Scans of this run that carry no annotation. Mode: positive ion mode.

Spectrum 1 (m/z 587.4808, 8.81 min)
m=108.0791 i=65
m=113.1338 i=72
m=119.0892 i=111
m=142.9366 i=81
m=203.1000 i=72
m=216.9196 i=79
m=279.1984 i=88
m=301.0745 i=88
m=317.1558 i=63
m=342.2315 i=65
m=344.2374 i=95
m=376.7156 i=72
m=447.9096 i=66
m=464.6909 i=75
m=474.8020 i=63
m=516.6560 i=75
m=517.8057 i=100
m=528.0323 i=77
m=533.2360 i=68
m=538.4098 i=66
m=585.4034 i=108
m=587.4744 i=999

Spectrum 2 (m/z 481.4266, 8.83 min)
m=103.0891 i=52
m=184.0699 i=41
m=195.1379 i=46
m=196.2154 i=36
m=208.2048 i=208
m=209.2068 i=223
m=226.2133 i=42
m=264.1774 i=42
m=278.9185 i=51
m=283.1793 i=41
m=378.2267 i=48
m=380.2228 i=53
m=381.2169 i=49
m=388.2399 i=45
m=388.6910 i=55
m=396.2733 i=46
m=400.1457 i=40
m=414.3745 i=67
m=424.2834 i=42
m=434.2584 i=51
m=434.3898 i=42
m=446.3933 i=51
m=446.4537 i=70
m=447.4069 i=39
m=448.0700 i=53
m=448.4029 i=47
m=464.4059 i=233
m=465.4239 i=126
m=466.3842 i=60
m=469.1281 i=46
m=471.7571 i=45
m=478.9125 i=42
m=479.3731 i=103
m=479.4112 i=48
m=481.4220 i=999

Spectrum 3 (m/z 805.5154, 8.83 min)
m=155.1087 i=62
m=223.9607 i=65
m=255.1654 i=74
m=291.1951 i=72
m=297.1292 i=88
m=311.2744 i=67
m=333.2092 i=132
m=334.2075 i=69
m=349.2584 i=70
m=357.0642 i=74
m=365.2339 i=98
m=367.1573 i=62
m=376.1741 i=72
m=398.8766 i=64
m=432.9156 i=65
m=464.2052 i=59
m=491.2591 i=59
m=495.2892 i=209
m=523.6270 i=69
m=547.7125 i=59
m=548.2437 i=85
m=551.2810 i=87
m=551.3284 i=64
m=630.7238 i=62
m=634.8743 i=65
m=672.3822 i=60
m=677.3820 i=60
m=713.3834 i=113
m=716.4325 i=72
m=729.4578 i=62
m=761.8748 i=60
m=767.4556 i=92
m=780.7678 i=62
m=801.4745 i=93
m=803.4813 i=83
m=805.5056 i=999

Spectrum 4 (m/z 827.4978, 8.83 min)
m=183.0264 i=72
m=184.0294 i=66
m=188.9652 i=81
m=226.0356 i=77
m=226.9500 i=90
m=249.1071 i=66
m=287.8877 i=66
m=299.0604 i=68
m=301.0876 i=66
m=301.2050 i=88
m=327.2040 i=74
m=359.2602 i=70
m=435.1713 i=81
m=438.2658 i=90
m=438.9494 i=70
m=455.1927 i=68
m=519.2950 i=144
m=520.2939 i=92
m=521.2308 i=92
m=521.3443 i=77
m=526.6098 i=77
m=543.3073 i=79
m=549.2601 i=114
m=556.7440 i=103
m=556.8566 i=74
m=566.9766 i=88
m=572.8064 i=68
m=579.3234 i=81
m=685.3546 i=81
m=703.4012 i=90
m=786.4004 i=74
m=811.5121 i=123
m=823.4857 i=81
m=823.5308 i=175
m=825.4670 i=146
m=827.4907 i=999

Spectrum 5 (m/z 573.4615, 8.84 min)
m=127.1102 i=61
m=164.0739 i=58
m=177.1612 i=57
m=222.1327 i=46
m=277.0966 i=82
m=279.1811 i=64
m=285.2395 i=62
m=293.2071 i=48
m=299.2256 i=60
m=316.2023 i=85
m=328.2489 i=57
m=350.6733 i=56
m=369.1317 i=56
m=370.6743 i=64
m=402.8655 i=54
m=502.4447 i=56
m=507.3013 i=38
m=514.2960 i=58
m=540.3268 i=68
m=570.3320 i=49
m=570.3920 i=60
m=571.3978 i=32
m=573.4615 i=999

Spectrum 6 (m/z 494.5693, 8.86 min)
m=142.9389 i=73
m=152.1069 i=54
m=166.0430 i=62
m=177.1243 i=48
m=184.8839 i=49
m=222.0737 i=53
m=226.9518 i=34
m=242.2803 i=40
m=243.2834 i=92
m=244.1845 i=56
m=285.2937 i=76
m=287.9083 i=61
m=288.9314 i=56
m=313.3073 i=56
m=318.2020 i=46
m=337.8674 i=46
m=347.1717 i=66
m=364.2690 i=46
m=383.1747 i=49
m=458.2346 i=60
m=460.2734 i=60
m=461.2303 i=53
m=485.3372 i=65
m=491.0497 i=56
m=492.2784 i=70
m=492.5460 i=62
m=494.5644 i=999

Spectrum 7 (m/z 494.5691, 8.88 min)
m=119.0825 i=53
m=226.9511 i=35
m=235.1540 i=68
m=236.1806 i=56
m=286.2325 i=50
m=288.9208 i=131
m=313.8749 i=49
m=335.1949 i=54
m=356.9145 i=49
m=366.8835 i=54
m=374.7017 i=59
m=381.8008 i=54
m=396.4366 i=57
m=397.7374 i=53
m=449.6648 i=50
m=483.0776 i=43
m=485.3375 i=49
m=492.5534 i=46
m=492.8908 i=45
m=494.5650 i=999

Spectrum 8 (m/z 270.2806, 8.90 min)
m=123.0791 i=71
m=127.0879 i=117
m=135.0022 i=95
m=135.0518 i=97
m=217.8672 i=83
m=270.2782 i=999

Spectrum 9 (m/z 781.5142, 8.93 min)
m=161.1225 i=50
m=203.0572 i=47
m=226.9472 i=53
m=232.1722 i=58
m=233.2227 i=69
m=240.1487 i=63
m=277.1764 i=62
m=285.2447 i=93
m=286.2390 i=55
m=305.2012 i=47
m=315.0887 i=47
m=315.1877 i=84
m=339.2222 i=62
m=354.2457 i=55
m=370.2035 i=48
m=401.3000 i=53
m=437.1897 i=58
m=459.8505 i=47
m=469.2769 i=256
m=470.2886 i=47
m=475.3741 i=61
m=519.2734 i=49
m=525.2683 i=47
m=533.2675 i=51
m=536.2822 i=55
m=553.2939 i=88
m=591.4769 i=51
m=603.1412 i=48
m=603.4531 i=49
m=646.2490 i=56
m=669.4289 i=49
m=705.4957 i=53
m=778.4780 i=132
m=779.0843 i=51
m=779.4929 i=235
m=781.5062 i=999

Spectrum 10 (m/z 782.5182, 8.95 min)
m=127.0387 i=197
m=147.1166 i=193
m=179.0687 i=173
m=189.1271 i=239
m=220.9422 i=160
m=232.2088 i=160
m=262.9146 i=181
m=269.1701 i=156
m=289.0342 i=160
m=297.1263 i=164
m=308.2375 i=189
m=313.2758 i=160
m=316.2489 i=197
m=333.1974 i=164
m=397.1343 i=177
m=422.7278 i=206
m=422.8465 i=173
m=431.1819 i=164
m=463.3375 i=169
m=469.2766 i=921
m=470.2829 i=403
m=471.2811 i=337
m=493.2709 i=169
m=535.2947 i=169
m=553.2946 i=436
m=603.4553 i=296
m=611.3717 i=201
m=643.3941 i=201
m=680.7131 i=230
m=692.4501 i=160
m=729.4377 i=222
m=750.8578 i=181
m=763.5065 i=160
m=778.4835 i=999
m=779.4857 i=769
m=780.4960 i=629

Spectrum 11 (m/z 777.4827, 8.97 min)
m=97.0278 i=24
m=109.0995 i=24
m=171.0975 i=23
m=185.0464 i=23
m=211.2093 i=39
m=212.2070 i=25
m=216.9899 i=23
m=219.1737 i=29
m=224.1876 i=22
m=226.9515 i=23
m=257.1824 i=24
m=285.2409 i=35
m=295.1965 i=24
m=297.1317 i=22
m=301.2126 i=31
m=307.2297 i=22
m=328.1378 i=26
m=331.1872 i=78
m=335.2241 i=47
m=355.0745 i=28
m=416.4170 i=31
m=469.2802 i=241
m=470.2789 i=47
m=471.3013 i=24
m=541.3323 i=25
m=549.2684 i=97
m=553.2786 i=22
m=573.4127 i=24
m=601.4372 i=23
m=641.1546 i=26
m=642.1528 i=33
m=654.8440 i=25
m=675.3766 i=23
m=715.2784 i=30
m=773.5387 i=22
m=777.4767 i=999

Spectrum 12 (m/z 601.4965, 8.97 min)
m=155.0694 i=29
m=191.1497 i=28
m=203.1085 i=33
m=203.1482 i=26
m=207.1161 i=32
m=226.9543 i=30
m=313.2758 i=27
m=357.1552 i=40
m=417.1972 i=30
m=468.3965 i=37
m=483.8523 i=29
m=533.2429 i=18
m=536.9236 i=31
m=543.2141 i=34
m=557.4544 i=26
m=563.8778 i=35
m=572.8266 i=26
m=583.3495 i=26
m=584.4701 i=26
m=598.4099 i=46
m=598.8823 i=45
m=599.4279 i=42
m=601.4908 i=999

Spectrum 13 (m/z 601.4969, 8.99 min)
m=164.0919 i=8
m=183.1127 i=6
m=187.1450 i=6
m=219.0969 i=5
m=223.1337 i=6
m=226.9586 i=5
m=266.1644 i=6
m=277.2394 i=5
m=362.9443 i=5
m=373.1735 i=5
m=393.1973 i=6
m=423.7306 i=5
m=430.9059 i=5
m=453.7591 i=8
m=460.2946 i=6
m=489.3310 i=7
m=544.3459 i=7
m=570.4705 i=9
m=586.2560 i=5
m=586.4825 i=7
m=598.4076 i=14
m=599.1959 i=5
m=599.8416 i=6
m=601.4904 i=999

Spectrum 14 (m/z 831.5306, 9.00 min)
m=144.0785 i=73
m=239.1720 i=62
m=257.1215 i=59
m=275.2083 i=86
m=277.0803 i=76
m=281.9919 i=86
m=288.9168 i=100
m=297.1707 i=78
m=301.0776 i=64
m=337.2712 i=64
m=356.2339 i=64
m=374.1199 i=61
m=405.2304 i=59
m=421.2556 i=65
m=444.1861 i=61
m=446.7233 i=61
m=495.2262 i=72
m=504.2716 i=67
m=521.3080 i=67
m=551.2899 i=122
m=552.3198 i=69
m=560.8834 i=67
m=578.2991 i=98
m=591.3167 i=104
m=602.4523 i=65
m=620.3705 i=86
m=624.8848 i=62
m=706.8127 i=64
m=722.4978 i=64
m=764.2728 i=73
m=768.9514 i=64
m=794.5374 i=65
m=827.4900 i=76
m=828.5025 i=168
m=829.5056 i=293
m=831.5207 i=999

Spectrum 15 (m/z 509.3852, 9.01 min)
m=157.0408 i=90
m=220.0200 i=99
m=294.1283 i=93
m=339.1855 i=86
m=479.2354 i=88
m=494.2567 i=79
m=502.2713 i=90
m=507.3107 i=142
m=507.4002 i=66
m=507.5216 i=90
m=509.3795 i=999

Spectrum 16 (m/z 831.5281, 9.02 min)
m=220.0968 i=85
m=234.1568 i=87
m=275.1985 i=102
m=297.1776 i=85
m=301.0811 i=87
m=301.1709 i=89
m=313.2086 i=85
m=373.1047 i=113
m=423.2065 i=100
m=437.2545 i=96
m=446.9254 i=93
m=456.2003 i=93
m=483.2480 i=106
m=509.2359 i=93
m=510.2470 i=89
m=520.8305 i=89
m=560.8425 i=87
m=560.8849 i=89
m=591.3074 i=152
m=608.5646 i=89
m=621.3575 i=106
m=632.2950 i=96
m=647.3733 i=102
m=648.2544 i=98
m=696.8353 i=89
m=697.3994 i=96
m=701.4139 i=150
m=734.4125 i=148
m=742.4783 i=93
m=783.4819 i=117
m=827.4977 i=93
m=827.9708 i=89
m=828.4775 i=104
m=828.7212 i=100
m=829.5021 i=432
m=831.5189 i=999

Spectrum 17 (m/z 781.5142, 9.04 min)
m=127.0455 i=87
m=135.0763 i=72
m=136.1216 i=76
m=147.1214 i=98
m=152.1439 i=85
m=158.9649 i=82
m=189.1189 i=76
m=217.1835 i=69
m=255.1406 i=72
m=285.2291 i=116
m=292.1965 i=117
m=313.2779 i=108
m=335.2247 i=108
m=351.2498 i=74
m=439.2090 i=88
m=440.8791 i=98
m=469.1852 i=72
m=469.2780 i=325
m=470.2857 i=71
m=495.2277 i=74
m=503.8387 i=69
m=558.7946 i=71
m=561.4136 i=113
m=603.4582 i=98
m=604.4551 i=74
m=613.7463 i=77
m=644.8542 i=68
m=691.5100 i=74
m=716.3116 i=71
m=777.4727 i=114
m=778.4722 i=177
m=778.5632 i=80
m=778.7465 i=90
m=779.3673 i=100
m=779.4932 i=302
m=781.5093 i=999

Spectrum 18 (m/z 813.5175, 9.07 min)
m=131.0449 i=51
m=137.1359 i=86
m=163.1095 i=60
m=213.1256 i=52
m=239.1877 i=71
m=253.1385 i=59
m=263.1825 i=81
m=275.1955 i=53
m=277.2397 i=49
m=299.1023 i=60
m=301.1712 i=59
m=330.1998 i=58
m=333.2338 i=53
m=345.0318 i=55
m=369.2242 i=64
m=449.1881 i=67
m=449.3315 i=63
m=463.2719 i=77
m=494.9256 i=63
m=523.3488 i=51
m=535.2786 i=90
m=536.2967 i=63
m=551.2875 i=52
m=587.4766 i=53
m=605.3877 i=53
m=628.4429 i=58
m=653.4138 i=51
m=659.5127 i=52
m=695.2100 i=56
m=739.1674 i=60
m=781.4426 i=58
m=793.1869 i=56
m=809.5157 i=78
m=809.5704 i=55
m=811.5104 i=60
m=813.5119 i=999

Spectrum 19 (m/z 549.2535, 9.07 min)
m=145.0982 i=69
m=215.1468 i=64
m=218.1202 i=101
m=250.1517 i=69
m=273.1752 i=73
m=281.1205 i=77
m=281.2674 i=77
m=296.2351 i=72
m=312.1004 i=72
m=356.1818 i=65
m=367.1544 i=83
m=371.3652 i=73
m=378.1115 i=95
m=405.1948 i=80
m=420.2290 i=83
m=448.2170 i=75
m=449.2347 i=77
m=450.2433 i=64
m=452.2135 i=75
m=454.1794 i=91
m=460.2353 i=67
m=469.7976 i=75
m=476.2299 i=70
m=477.2632 i=532
m=478.2688 i=219
m=488.2227 i=87
m=490.2361 i=114
m=503.2448 i=253
m=504.2531 i=114
m=505.2639 i=103
m=506.2488 i=65
m=531.2341 i=73
m=546.4106 i=90
m=547.2946 i=75
m=547.3335 i=65
m=549.2475 i=999

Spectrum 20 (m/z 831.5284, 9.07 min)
m=155.0818 i=106
m=226.9566 i=103
m=229.0714 i=103
m=239.2400 i=117
m=269.1785 i=112
m=303.1467 i=110
m=313.2688 i=97
m=325.1666 i=158
m=332.2173 i=106
m=339.1933 i=97
m=429.1790 i=108
m=437.1467 i=97
m=455.2107 i=110
m=499.2566 i=106
m=501.3044 i=101
m=519.2787 i=97
m=521.3044 i=152
m=551.2734 i=95
m=555.3278 i=97
m=610.7963 i=108
m=632.0754 i=97
m=633.3621 i=141
m=647.3938 i=114
m=654.5182 i=101
m=662.3973 i=110
m=684.5145 i=95
m=703.3917 i=277
m=730.4488 i=101
m=732.4351 i=97
m=733.4701 i=156
m=743.4246 i=128
m=767.3415 i=106
m=811.4886 i=130
m=817.5300 i=95
m=829.5071 i=482
m=831.5184 i=999

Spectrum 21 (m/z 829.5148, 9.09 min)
m=157.0484 i=68
m=158.9703 i=69
m=226.0509 i=63
m=244.0508 i=70
m=333.1754 i=70
m=334.1680 i=68
m=373.1115 i=91
m=374.1255 i=81
m=385.1836 i=70
m=385.2931 i=67
m=400.1542 i=73
m=416.1691 i=64
m=457.2029 i=143
m=483.2131 i=120
m=519.2920 i=93
m=578.3096 i=152
m=591.3108 i=197
m=593.3225 i=115
m=605.3254 i=84
m=619.3568 i=83
m=647.3802 i=116
m=649.3747 i=67
m=661.3853 i=106
m=662.3933 i=152
m=663.4051 i=74
m=691.3878 i=86
m=692.3965 i=79
m=701.3929 i=82
m=703.3920 i=70
m=733.4691 i=65
m=811.4975 i=118
m=812.5077 i=84
m=826.5925 i=77
m=827.4775 i=68
m=827.5859 i=95
m=829.5060 i=999

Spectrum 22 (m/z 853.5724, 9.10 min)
m=207.9504 i=90
m=226.9559 i=92
m=243.9420 i=81
m=269.1732 i=86
m=275.0335 i=88
m=299.0698 i=95
m=308.8842 i=79
m=356.2191 i=74
m=363.1455 i=66
m=379.2428 i=117
m=392.2863 i=66
m=393.2093 i=110
m=436.8135 i=68
m=437.1547 i=72
m=439.2003 i=72
m=496.3432 i=74
m=498.3134 i=81
m=551.2743 i=75
m=571.6836 i=72
m=582.8638 i=72
m=583.2146 i=66
m=591.3369 i=68
m=597.3359 i=120
m=607.3722 i=75
m=614.4757 i=66
m=628.4275 i=83
m=634.8903 i=68
m=651.4611 i=83
m=696.3749 i=66
m=719.3559 i=75
m=788.6301 i=74
m=836.9695 i=79
m=842.9512 i=83
m=850.9908 i=74
m=851.5581 i=145
m=853.5686 i=999

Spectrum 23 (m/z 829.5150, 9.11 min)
m=301.0911 i=52
m=302.0931 i=36
m=316.1132 i=38
m=373.1113 i=100
m=385.1817 i=37
m=471.2221 i=38
m=495.2198 i=35
m=509.2377 i=45
m=513.2599 i=52
m=519.2903 i=71
m=520.2936 i=48
m=523.2498 i=45
m=551.2776 i=39
m=578.3015 i=38
m=591.3162 i=131
m=592.3140 i=43
m=605.3267 i=49
m=606.3403 i=42
m=619.3466 i=44
m=620.3489 i=40
m=634.3620 i=49
m=647.3745 i=75
m=661.3906 i=65
m=662.3892 i=75
m=673.3950 i=38
m=691.4077 i=68
m=692.4107 i=49
m=701.4281 i=75
m=702.4255 i=86
m=703.4070 i=39
m=731.4290 i=49
m=743.4378 i=47
m=783.4781 i=44
m=811.4987 i=148
m=812.5078 i=53
m=829.5061 i=999

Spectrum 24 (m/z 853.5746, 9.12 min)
m=149.1343 i=381
m=226.9686 i=280
m=259.1170 i=338
m=298.9198 i=338
m=299.0699 i=287
m=313.2735 i=323
m=339.1345 i=381
m=341.2159 i=302
m=344.8542 i=374
m=361.2404 i=323
m=363.9388 i=345
m=379.2461 i=467
m=380.2390 i=302
m=404.2457 i=367
m=450.9656 i=280
m=454.8539 i=323
m=476.3210 i=302
m=497.3036 i=510
m=498.3175 i=704
m=518.8251 i=352
m=528.3157 i=345
m=544.3000 i=309
m=547.9651 i=302
m=551.2821 i=287
m=583.4119 i=316
m=597.3034 i=539
m=597.3370 i=388
m=689.7627 i=280
m=692.5254 i=309
m=718.8224 i=295
m=764.2055 i=323
m=775.7775 i=280
m=782.8227 i=345
m=833.5587 i=295
m=837.5917 i=309
m=851.5651 i=999

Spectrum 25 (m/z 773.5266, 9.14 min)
m=91.0568 i=124
m=111.0834 i=114
m=131.0901 i=131
m=161.1293 i=169
m=163.1527 i=150
m=226.9496 i=124
m=259.2057 i=164
m=261.2260 i=145
m=275.1965 i=164
m=285.2549 i=129
m=291.1937 i=143
m=301.1760 i=120
m=333.2423 i=141
m=335.2594 i=400
m=351.2509 i=154
m=363.2502 i=154
m=403.2458 i=299
m=407.2808 i=179
m=421.2549 i=219
m=443.2733 i=166
m=469.2746 i=141
m=476.2777 i=124
m=531.4054 i=150
m=566.8843 i=120
m=609.4444 i=139
m=611.4665 i=999
m=612.4704 i=479
m=613.4569 i=120
m=653.4775 i=133
m=719.4760 i=148
m=725.3422 i=145
m=737.5089 i=156
m=755.5075 i=213
m=771.5000 i=285
m=771.5704 i=183
m=773.5175 i=628

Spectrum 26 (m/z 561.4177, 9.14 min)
m=155.0842 i=77
m=158.9624 i=86
m=181.0557 i=98
m=220.9305 i=101
m=288.9226 i=86
m=333.2095 i=83
m=344.0786 i=88
m=356.9061 i=86
m=358.1867 i=88
m=377.3765 i=90
m=396.8806 i=111
m=480.3912 i=92
m=493.8901 i=92
m=514.3694 i=90
m=523.3140 i=75
m=543.4554 i=75
m=558.4136 i=81
m=558.4935 i=88
m=559.0157 i=92
m=559.2887 i=120
m=559.3869 i=225
m=561.4120 i=999

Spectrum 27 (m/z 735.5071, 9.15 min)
m=135.1157 i=79
m=157.0984 i=81
m=161.1353 i=86
m=182.1205 i=81
m=184.8840 i=94
m=188.1621 i=75
m=201.1617 i=83
m=208.1142 i=90
m=217.1571 i=86
m=226.9513 i=145
m=233.1592 i=86
m=242.1580 i=85
m=263.1373 i=79
m=290.1757 i=83
m=309.2063 i=164
m=335.2521 i=79
m=360.2236 i=77
m=369.2336 i=85
m=423.1659 i=103
m=423.2888 i=85
m=430.9146 i=86
m=476.2951 i=83
m=481.2248 i=92
m=489.3491 i=103
m=497.3062 i=83
m=499.3233 i=90
m=524.3525 i=77
m=573.4354 i=79
m=629.4240 i=81
m=647.1558 i=90
m=678.4718 i=79
m=714.4773 i=81
m=731.4703 i=144
m=733.4380 i=83
m=733.4791 i=77
m=735.4976 i=999

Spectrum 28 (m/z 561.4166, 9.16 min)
m=121.0954 i=56
m=205.1983 i=50
m=220.9330 i=66
m=223.1306 i=62
m=226.9657 i=67
m=291.8763 i=66
m=333.1996 i=102
m=369.1433 i=50
m=376.9622 i=70
m=391.0728 i=89
m=397.3321 i=56
m=399.3580 i=54
m=425.8922 i=52
m=490.3306 i=57
m=495.3171 i=43
m=507.2568 i=52
m=508.2120 i=64
m=513.3850 i=50
m=526.8110 i=60
m=533.2652 i=59
m=543.4452 i=50
m=559.1176 i=63
m=559.2155 i=47
m=559.3846 i=79
m=561.4112 i=999

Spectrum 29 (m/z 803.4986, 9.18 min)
m=91.0395 i=342
m=145.0474 i=368
m=226.9489 i=534
m=272.1950 i=350
m=283.1557 i=359
m=305.1764 i=447
m=314.8339 i=368
m=329.1616 i=438
m=335.2195 i=386
m=335.2572 i=403
m=344.2290 i=455
m=345.1713 i=368
m=371.1532 i=368
m=439.2744 i=386
m=443.1917 i=350
m=489.3081 i=377
m=495.2956 i=999
m=496.2897 i=412
m=497.3116 i=464
m=519.2934 i=570
m=534.7522 i=359
m=546.3063 i=350
m=549.2648 i=543
m=551.2654 i=359
m=554.2995 i=359
m=611.4698 i=368
m=674.3524 i=701
m=675.3677 i=534
m=675.4146 i=350
m=676.3709 i=464
m=709.4756 i=403
m=731.4636 i=368
m=735.6413 i=403
m=739.4249 i=517
m=800.5883 i=500
m=801.4719 i=692

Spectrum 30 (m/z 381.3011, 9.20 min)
m=157.1578 i=59
m=159.1125 i=75
m=161.1349 i=56
m=197.0776 i=68
m=214.2509 i=60
m=287.1248 i=50
m=301.1323 i=54
m=319.1464 i=61
m=337.2231 i=68
m=341.7005 i=84
m=350.2259 i=56
m=353.9493 i=59
m=379.1754 i=56
m=379.2752 i=71
m=381.2957 i=999

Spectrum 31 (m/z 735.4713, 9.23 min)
m=128.9549 i=97
m=145.0981 i=99
m=173.0425 i=91
m=203.0517 i=81
m=203.1425 i=83
m=225.1631 i=89
m=226.9436 i=79
m=261.1432 i=109
m=263.8286 i=77
m=302.1702 i=77
m=306.2072 i=81
m=334.1318 i=85
m=337.2752 i=77
m=338.1091 i=87
m=362.9257 i=93
m=381.2952 i=745
m=382.2959 i=189
m=393.2687 i=115
m=407.1762 i=99
m=423.3411 i=169
m=461.1067 i=79
m=479.2245 i=95
m=485.2192 i=79
m=489.2478 i=87
m=497.2993 i=210
m=559.3451 i=83
m=564.1945 i=85
m=577.4756 i=95
m=579.2802 i=91
m=594.1768 i=87
m=683.4576 i=79
m=706.4695 i=83
m=713.0179 i=91
m=731.7241 i=87
m=733.6204 i=87
m=735.4639 i=999

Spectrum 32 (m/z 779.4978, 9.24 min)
m=152.0530 i=83
m=184.8975 i=101
m=185.0518 i=91
m=193.1278 i=89
m=229.1557 i=83
m=268.1295 i=101
m=287.2638 i=89
m=289.1865 i=83
m=294.9360 i=89
m=302.1128 i=132
m=313.2705 i=120
m=317.0742 i=87
m=327.2947 i=108
m=337.2825 i=81
m=379.9209 i=105
m=381.3005 i=143
m=404.8863 i=85
m=423.3437 i=999
m=424.3533 i=223
m=470.2915 i=83
m=493.2727 i=95
m=523.2820 i=134
m=552.2711 i=95
m=555.3043 i=97
m=578.8875 i=81
m=629.4111 i=83
m=635.3299 i=108
m=644.8590 i=93
m=646.8823 i=99
m=647.3869 i=87
m=660.3766 i=83
m=710.4268 i=87
m=763.5253 i=83
m=776.6277 i=85
m=777.4863 i=176
m=779.4929 i=792

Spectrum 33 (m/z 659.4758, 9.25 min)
m=105.0629 i=20
m=119.0867 i=19
m=149.0929 i=20
m=204.0881 i=19
m=228.9628 i=20
m=229.0732 i=26
m=235.1233 i=21
m=263.1209 i=19
m=288.9223 i=19
m=302.2149 i=20
m=303.1706 i=33
m=335.1282 i=19
m=336.1354 i=22
m=343.2039 i=22
m=347.2161 i=22
m=359.2607 i=19
m=381.2912 i=19
m=385.0078 i=19
m=388.1698 i=24
m=461.2815 i=21
m=473.2459 i=25
m=477.2985 i=27
m=502.3159 i=28
m=515.1953 i=20
m=553.4059 i=23
m=573.3740 i=19
m=574.3896 i=22
m=625.3776 i=22
m=626.2588 i=19
m=639.5131 i=21
m=641.5019 i=19
m=642.3793 i=20
m=656.4794 i=24
m=657.2037 i=19
m=657.4079 i=24
m=659.4695 i=999

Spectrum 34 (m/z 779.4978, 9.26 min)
m=156.0373 i=60
m=185.0391 i=62
m=201.0317 i=61
m=211.2064 i=100
m=243.1468 i=58
m=253.1097 i=72
m=260.2009 i=58
m=301.0872 i=218
m=303.1844 i=60
m=304.9162 i=63
m=315.1014 i=62
m=317.0845 i=60
m=373.1114 i=165
m=381.3046 i=68
m=387.1331 i=67
m=414.1722 i=63
m=416.1534 i=60
m=423.3420 i=311
m=424.3470 i=129
m=425.3515 i=84
m=466.5266 i=72
m=469.2744 i=214
m=470.2841 i=118
m=541.2946 i=133
m=555.3018 i=118
m=579.3198 i=73
m=611.3802 i=65
m=612.3809 i=67
m=613.3831 i=66
m=644.3722 i=69
m=645.3835 i=62
m=709.4186 i=73
m=761.4738 i=61
m=762.4724 i=68
m=777.4771 i=147
m=779.4925 i=999

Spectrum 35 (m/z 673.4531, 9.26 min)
m=178.1296 i=33
m=226.9554 i=33
m=229.0667 i=31
m=277.1400 i=39
m=301.0742 i=48
m=311.2638 i=35
m=333.1110 i=38
m=335.1305 i=114
m=351.0838 i=31
m=353.2351 i=31
m=384.2623 i=32
m=388.1933 i=34
m=398.0706 i=37
m=400.2059 i=36
m=433.3387 i=38
m=497.7896 i=42
m=504.7857 i=43
m=527.3934 i=50
m=567.3909 i=26
m=576.8249 i=39
m=607.4946 i=31
m=613.4241 i=32
m=667.8388 i=38
m=670.4401 i=38
m=670.5006 i=47
m=671.3229 i=36
m=671.4570 i=21
m=673.4470 i=999

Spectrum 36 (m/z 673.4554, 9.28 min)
m=123.1167 i=11
m=126.0513 i=8
m=135.1225 i=8
m=139.0349 i=7
m=161.1227 i=9
m=229.0612 i=27
m=271.0640 i=9
m=335.1330 i=11
m=337.1691 i=8
m=341.3299 i=8
m=344.1375 i=8
m=348.2852 i=9
m=378.7502 i=9
m=380.2545 i=8
m=393.2568 i=7
m=402.2872 i=8
m=421.3320 i=9
m=438.2041 i=8
m=474.2643 i=8
m=484.8684 i=11
m=494.2969 i=8
m=519.4781 i=9
m=527.3818 i=14
m=528.4001 i=9
m=540.3880 i=7
m=567.3904 i=12
m=584.3353 i=11
m=586.7288 i=9
m=604.0464 i=8
m=605.4070 i=8
m=613.4375 i=12
m=614.4291 i=10
m=654.5333 i=7
m=657.4440 i=7
m=671.4533 i=10
m=673.4498 i=999

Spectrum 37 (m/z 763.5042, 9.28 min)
m=95.0869 i=20
m=145.0574 i=17
m=145.1053 i=17
m=184.0729 i=17
m=184.8839 i=17
m=185.0453 i=22
m=226.9496 i=23
m=243.0839 i=27
m=275.1987 i=17
m=278.2247 i=19
m=285.2364 i=31
m=319.0939 i=16
m=333.2482 i=16
m=342.2387 i=18
m=382.1548 i=18
m=411.1417 i=19
m=447.2983 i=17
m=469.2743 i=155
m=470.2780 i=86
m=471.2851 i=28
m=473.3112 i=18
m=508.4056 i=25
m=526.9534 i=18
m=535.2839 i=165
m=536.2864 i=52
m=561.4417 i=20
m=571.3602 i=19
m=599.4376 i=26
m=601.4390 i=18
m=654.4647 i=18
m=693.4580 i=17
m=720.2800 i=18
m=748.8030 i=19
m=759.4719 i=17
m=760.4376 i=24
m=763.4955 i=999

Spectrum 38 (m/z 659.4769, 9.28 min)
m=145.0981 i=33
m=182.1258 i=34
m=193.1222 i=37
m=198.1553 i=46
m=229.0670 i=51
m=264.9516 i=37
m=301.2229 i=35
m=304.1801 i=39
m=322.2445 i=41
m=335.1346 i=34
m=336.1539 i=32
m=348.2444 i=39
m=369.3465 i=36
m=381.3031 i=38
m=392.3259 i=36
m=420.3904 i=31
m=464.3518 i=31
m=513.4127 i=65
m=534.6477 i=38
m=537.3295 i=31
m=553.4110 i=65
m=583.4503 i=32
m=637.3904 i=31
m=641.4922 i=35
m=641.5426 i=35
m=644.5456 i=36
m=656.4077 i=25
m=657.4899 i=35
m=657.5285 i=38
m=659.4690 i=999

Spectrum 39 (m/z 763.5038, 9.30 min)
m=115.8683 i=17
m=145.0502 i=22
m=211.2066 i=23
m=212.2096 i=13
m=220.9333 i=14
m=226.9527 i=15
m=229.2251 i=13
m=259.2131 i=15
m=285.2421 i=61
m=313.2798 i=21
m=317.1875 i=13
m=389.2317 i=17
m=402.2354 i=15
m=424.8953 i=15
m=429.2852 i=14
m=441.2657 i=13
m=448.3214 i=19
m=469.2769 i=259
m=470.2801 i=57
m=470.3325 i=16
m=472.2855 i=13
m=483.2132 i=13
m=495.2841 i=13
m=507.4233 i=15
m=535.2864 i=92
m=536.2936 i=27
m=537.2939 i=19
m=541.2996 i=15
m=556.8906 i=16
m=601.4354 i=15
m=601.9302 i=16
m=630.3801 i=15
m=746.4847 i=25
m=760.2839 i=14
m=761.4894 i=30
m=763.4970 i=999

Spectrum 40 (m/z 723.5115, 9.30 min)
m=147.1250 i=121
m=157.1008 i=70
m=161.1307 i=105
m=162.1449 i=81
m=163.1472 i=77
m=173.1315 i=112
m=185.1340 i=70
m=187.0416 i=81
m=241.1924 i=128
m=242.1920 i=77
m=259.2056 i=142
m=275.2045 i=133
m=277.2131 i=74
m=285.2408 i=573
m=333.2426 i=272
m=403.2486 i=72
m=419.1751 i=77
m=441.2634 i=76
m=558.3616 i=73
m=560.5271 i=72
m=561.4521 i=999
m=562.4589 i=206
m=563.4601 i=205
m=577.4406 i=87
m=628.4714 i=112
m=639.4609 i=142
m=651.4495 i=77
m=653.4288 i=77
m=659.4613 i=108
m=660.4788 i=79
m=670.4786 i=90
m=705.4952 i=87
m=706.4835 i=104
m=719.4814 i=77
m=720.4962 i=87
m=721.4929 i=86

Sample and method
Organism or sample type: Cyanobacteria
MS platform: maXis
Preparation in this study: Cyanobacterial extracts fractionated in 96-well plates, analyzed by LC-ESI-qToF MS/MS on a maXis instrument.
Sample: method: LC-ESI-qToF MS/MS, maXis
Study: Cyanobacteria
MassIVE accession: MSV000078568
